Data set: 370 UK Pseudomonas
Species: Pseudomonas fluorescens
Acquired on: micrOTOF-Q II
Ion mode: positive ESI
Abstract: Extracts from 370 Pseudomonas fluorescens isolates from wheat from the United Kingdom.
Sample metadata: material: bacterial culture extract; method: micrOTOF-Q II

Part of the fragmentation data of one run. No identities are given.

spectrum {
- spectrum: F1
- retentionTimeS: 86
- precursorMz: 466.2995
199.132/0.06
209.118/0.08
213.148/0.09
225.149/0.04
227.135/0.09
293.213/0.05
295.218/0.06
319.230/0.31
320.232/0.07
337.242/0.59
338.244/0.17
412.274/1.00
413.276/0.28
430.284/0.05
}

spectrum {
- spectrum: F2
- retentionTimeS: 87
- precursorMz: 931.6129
319.230/0.07
337.242/0.21
338.244/0.06
412.275/1.00
413.277/0.26
430.286/0.45
431.287/0.15
448.296/0.22
449.298/0.07
466.307/0.23
467.309/0.06
}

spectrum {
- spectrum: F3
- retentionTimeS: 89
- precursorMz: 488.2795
319.231/0.12
337.237/0.41
338.243/0.12
412.273/0.47
413.258/1.00
414.269/0.28
424.245/0.18
431.279/0.11
468.235/0.13
470.279/0.90
471.278/0.22
486.247/0.25
}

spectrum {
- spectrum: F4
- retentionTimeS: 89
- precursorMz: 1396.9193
337.241/0.09
412.274/0.76
413.276/0.22
430.285/0.57
431.286/0.18
448.294/0.31
449.298/0.09
466.306/1.00
467.309/0.25
931.627/0.24
932.628/0.14
933.628/0.05
}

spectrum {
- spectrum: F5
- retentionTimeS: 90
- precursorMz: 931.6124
319.230/0.06
337.242/0.20
338.244/0.06
412.275/1.00
413.276/0.27
430.286/0.44
431.286/0.16
448.296/0.22
449.298/0.06
466.307/0.24
467.309/0.06
}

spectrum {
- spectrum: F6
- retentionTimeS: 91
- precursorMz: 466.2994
199.133/0.04
209.118/0.08
211.132/0.05
213.148/0.07
227.135/0.08
293.214/0.05
295.220/0.06
319.230/0.32
320.233/0.08
337.241/0.59
338.244/0.18
412.275/1.00
413.276/0.30
430.284/0.05
}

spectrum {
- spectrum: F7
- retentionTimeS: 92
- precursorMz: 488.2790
209.117/0.09
213.146/0.07
295.194/0.07
319.228/0.12
337.239/0.39
412.272/0.55
413.258/1.00
414.263/0.18
415.263/0.07
422.211/0.08
424.235/0.11
430.273/0.12
431.267/0.07
458.243/0.07
460.260/0.08
468.228/0.16
469.233/0.08
470.275/0.79
471.282/0.26
486.244/0.38
}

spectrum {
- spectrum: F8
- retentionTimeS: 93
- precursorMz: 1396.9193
337.241/0.08
412.274/0.75
413.275/0.21
430.285/0.60
431.287/0.19
448.295/0.26
449.297/0.08
466.306/1.00
467.309/0.25
931.627/0.25
932.630/0.13
933.631/0.04
}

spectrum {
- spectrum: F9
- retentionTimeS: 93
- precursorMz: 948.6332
337.241/0.12
412.273/0.44
413.275/0.10
430.285/0.22
431.290/0.06
448.294/0.14
466.305/0.30
467.306/0.10
488.288/1.00
489.288/0.10
504.253/0.10
505.260/0.05
}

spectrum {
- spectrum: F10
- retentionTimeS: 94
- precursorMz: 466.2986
199.133/0.07
209.118/0.09
211.133/0.05
213.149/0.08
225.148/0.05
227.135/0.09
293.214/0.05
295.220/0.07
319.230/0.31
320.233/0.08
337.241/0.58
338.244/0.16
412.274/1.00
413.276/0.31
430.284/0.05
}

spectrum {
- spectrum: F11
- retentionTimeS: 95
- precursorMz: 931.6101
319.228/0.08
337.240/0.27
338.241/0.07
412.272/1.00
413.274/0.33
430.284/0.68
431.285/0.20
448.295/0.27
449.298/0.09
466.305/0.30
467.306/0.07
}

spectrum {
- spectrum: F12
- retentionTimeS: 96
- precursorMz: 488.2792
412.270/0.42
413.259/1.00
414.265/0.15
470.274/0.56
471.278/0.26
486.242/0.20
}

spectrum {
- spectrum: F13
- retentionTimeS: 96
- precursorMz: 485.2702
337.241/0.42
412.275/1.00
413.259/0.55
430.281/0.31
470.277/0.62
}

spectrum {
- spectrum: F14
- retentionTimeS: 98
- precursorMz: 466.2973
189.116/0.05
199.129/0.06
209.118/0.14
211.131/0.05
213.151/0.11
227.141/0.06
241.175/0.04
243.158/0.05
253.179/0.04
255.163/0.05
293.213/0.07
295.224/0.10
319.231/0.37
320.231/0.05
337.241/0.74
338.247/0.26
412.274/1.00
413.280/0.28
430.285/0.04
}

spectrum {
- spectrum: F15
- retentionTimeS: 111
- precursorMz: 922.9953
453.944/0.21
677.966/0.32
789.983/1.00
}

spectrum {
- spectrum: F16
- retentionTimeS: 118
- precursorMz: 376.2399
208.131/0.24
209.114/0.40
218.115/0.18
275.160/0.51
292.186/0.66
293.174/0.81
302.172/1.00
303.177/0.38
358.234/0.29
}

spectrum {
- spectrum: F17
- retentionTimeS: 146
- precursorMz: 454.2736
282.267/0.13
283.270/0.04
313.261/1.00
314.264/0.23
}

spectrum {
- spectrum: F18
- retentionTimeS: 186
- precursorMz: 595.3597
301.128/1.00
302.135/0.29
}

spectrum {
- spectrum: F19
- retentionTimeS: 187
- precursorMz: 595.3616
301.127/1.00
303.140/0.15
}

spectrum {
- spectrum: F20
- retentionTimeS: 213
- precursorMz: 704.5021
294.272/0.08
313.267/0.06
325.259/0.05
561.479/0.53
562.485/0.13
563.495/1.00
564.498/0.41
565.494/0.10
701.426/0.07
701.935/0.12
702.425/0.06
}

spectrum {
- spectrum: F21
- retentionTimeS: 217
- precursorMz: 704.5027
294.267/0.10
325.263/0.10
561.478/0.46
562.481/0.19
563.493/1.00
564.498/0.34
565.500/0.06
701.426/0.15
702.421/0.07
}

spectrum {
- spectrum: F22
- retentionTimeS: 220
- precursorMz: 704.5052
251.234/0.06
294.267/0.09
313.261/0.07
325.259/0.06
561.479/0.51
562.486/0.27
563.493/1.00
564.499/0.47
565.497/0.12
701.419/0.11
701.921/0.07
}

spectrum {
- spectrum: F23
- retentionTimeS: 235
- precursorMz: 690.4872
280.251/0.08
282.263/0.05
311.251/0.04
547.465/0.12
549.478/1.00
550.482/0.46
551.494/0.72
552.497/0.15
}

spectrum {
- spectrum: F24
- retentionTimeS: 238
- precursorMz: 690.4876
280.250/0.06
549.479/1.00
550.482/0.41
551.494/0.32
552.499/0.05
}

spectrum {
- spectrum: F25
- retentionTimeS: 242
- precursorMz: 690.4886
549.480/1.00
550.482/0.38
551.494/0.18
}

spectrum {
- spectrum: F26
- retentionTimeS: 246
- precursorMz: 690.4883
549.480/1.00
550.482/0.37
551.488/0.14
}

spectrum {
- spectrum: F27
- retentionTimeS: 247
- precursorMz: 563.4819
431.214/0.21
445.228/0.27
489.213/0.16
490.229/0.25
503.226/0.20
504.240/1.00
505.242/0.40
560.295/0.12
}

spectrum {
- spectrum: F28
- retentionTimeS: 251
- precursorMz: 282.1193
200.068/0.11
201.080/0.09
207.079/0.18
208.090/0.08
214.085/0.08
215.091/0.12
222.100/0.41
223.107/0.10
229.108/0.11
231.106/0.11
234.098/0.06
241.111/0.08
243.105/0.12
252.114/1.00
253.117/0.07
}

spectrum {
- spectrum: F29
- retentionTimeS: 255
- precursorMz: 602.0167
311.279/1.00
}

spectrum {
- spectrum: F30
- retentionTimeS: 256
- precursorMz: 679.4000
675.407/0.31
675.735/1.00
676.064/0.37
676.399/0.31
}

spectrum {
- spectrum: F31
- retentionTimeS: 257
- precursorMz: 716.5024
339.278/0.04
549.480/0.08
550.483/0.06
571.459/0.05
572.470/0.05
575.494/1.00
576.498/0.58
577.508/0.42
578.510/0.07
670.445/0.06
713.472/0.07
714.404/0.04
714.750/0.05
}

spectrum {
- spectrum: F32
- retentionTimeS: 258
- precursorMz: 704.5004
294.268/0.07
311.272/0.07
561.478/0.41
562.480/0.15
563.493/1.00
564.498/0.37
565.494/0.11
701.416/0.06
701.920/0.05
702.409/0.06
}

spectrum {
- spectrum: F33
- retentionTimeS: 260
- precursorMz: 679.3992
675.740/1.00
676.071/0.60
676.409/0.55
676.741/0.29
}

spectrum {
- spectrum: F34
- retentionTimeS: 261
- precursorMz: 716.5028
280.249/0.05
575.494/1.00
576.497/0.42
577.505/0.26
578.512/0.06
}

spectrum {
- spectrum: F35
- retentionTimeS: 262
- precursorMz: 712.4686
163.992/0.13
280.248/0.08
311.263/0.05
415.207/0.06
549.478/0.33
550.485/0.16
571.459/0.35
572.194/0.05
572.463/0.12
573.468/0.08
575.495/1.00
576.497/0.21
669.437/0.35
670.440/0.15
671.458/0.06
709.420/0.17
709.745/0.15
710.098/0.06
710.416/0.07
}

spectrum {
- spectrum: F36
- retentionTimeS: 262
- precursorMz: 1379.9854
549.479/1.00
550.481/0.38
551.489/0.10
690.500/0.26
691.503/0.13
}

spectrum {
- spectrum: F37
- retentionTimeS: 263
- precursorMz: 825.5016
311.285/1.00
421.236/0.72
422.242/0.91
423.248/0.79
823.526/0.72
}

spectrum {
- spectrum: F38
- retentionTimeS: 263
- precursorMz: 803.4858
311.281/1.00
734.460/0.48
}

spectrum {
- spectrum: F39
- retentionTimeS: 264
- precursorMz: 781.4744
311.280/1.00
421.243/0.38
549.475/0.30
778.471/0.35
779.478/0.33
}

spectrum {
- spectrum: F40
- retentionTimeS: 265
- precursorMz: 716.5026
280.252/0.06
575.495/1.00
576.498/0.38
577.508/0.21
578.507/0.04
}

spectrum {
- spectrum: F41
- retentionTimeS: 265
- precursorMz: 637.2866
337.013/0.34
338.016/0.05
393.074/0.27
394.075/0.05
469.109/0.07
525.170/0.28
526.176/0.07
581.234/1.00
582.238/0.28
583.235/0.09
}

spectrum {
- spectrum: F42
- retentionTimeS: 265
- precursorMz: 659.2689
311.283/0.62
656.399/0.33
656.728/0.30
657.369/1.00
}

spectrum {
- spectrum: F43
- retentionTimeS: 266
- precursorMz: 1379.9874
549.479/1.00
550.481/0.37
551.485/0.08
690.502/0.26
691.505/0.11
692.506/0.04
}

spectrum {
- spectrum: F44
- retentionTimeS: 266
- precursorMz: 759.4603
311.282/1.00
757.476/0.53
}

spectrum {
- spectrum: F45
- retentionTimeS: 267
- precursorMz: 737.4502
311.281/0.45
313.264/0.14
413.195/0.20
421.243/0.46
422.246/0.42
423.249/0.17
549.477/0.18
563.496/1.00
564.497/0.64
597.480/0.23
734.458/0.34
735.483/0.25
}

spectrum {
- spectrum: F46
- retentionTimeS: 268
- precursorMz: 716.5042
311.250/0.05
575.494/1.00
576.498/0.49
577.506/0.16
}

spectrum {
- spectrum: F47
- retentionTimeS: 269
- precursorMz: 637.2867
311.282/0.04
337.012/0.44
393.073/0.29
394.082/0.05
469.109/0.08
525.172/0.24
526.171/0.09
581.237/1.00
582.239/0.28
583.241/0.06
}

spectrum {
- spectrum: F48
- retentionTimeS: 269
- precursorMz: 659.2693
311.281/0.58
656.395/1.00
656.735/0.43
657.371/0.71
}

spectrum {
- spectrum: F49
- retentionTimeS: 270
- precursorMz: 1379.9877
549.479/1.00
550.481/0.36
551.487/0.10
690.501/0.29
691.505/0.13
}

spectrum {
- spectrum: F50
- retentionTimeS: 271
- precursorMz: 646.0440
311.281/0.09
335.207/1.00
336.209/0.18
642.403/0.08
642.925/0.05
643.330/0.04
644.349/0.04
646.050/0.17
}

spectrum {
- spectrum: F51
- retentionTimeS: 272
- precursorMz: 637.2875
337.011/0.37
338.014/0.05
393.074/0.24
394.079/0.05
469.105/0.06
525.168/0.30
526.172/0.07
581.235/1.00
582.237/0.30
583.239/0.05
}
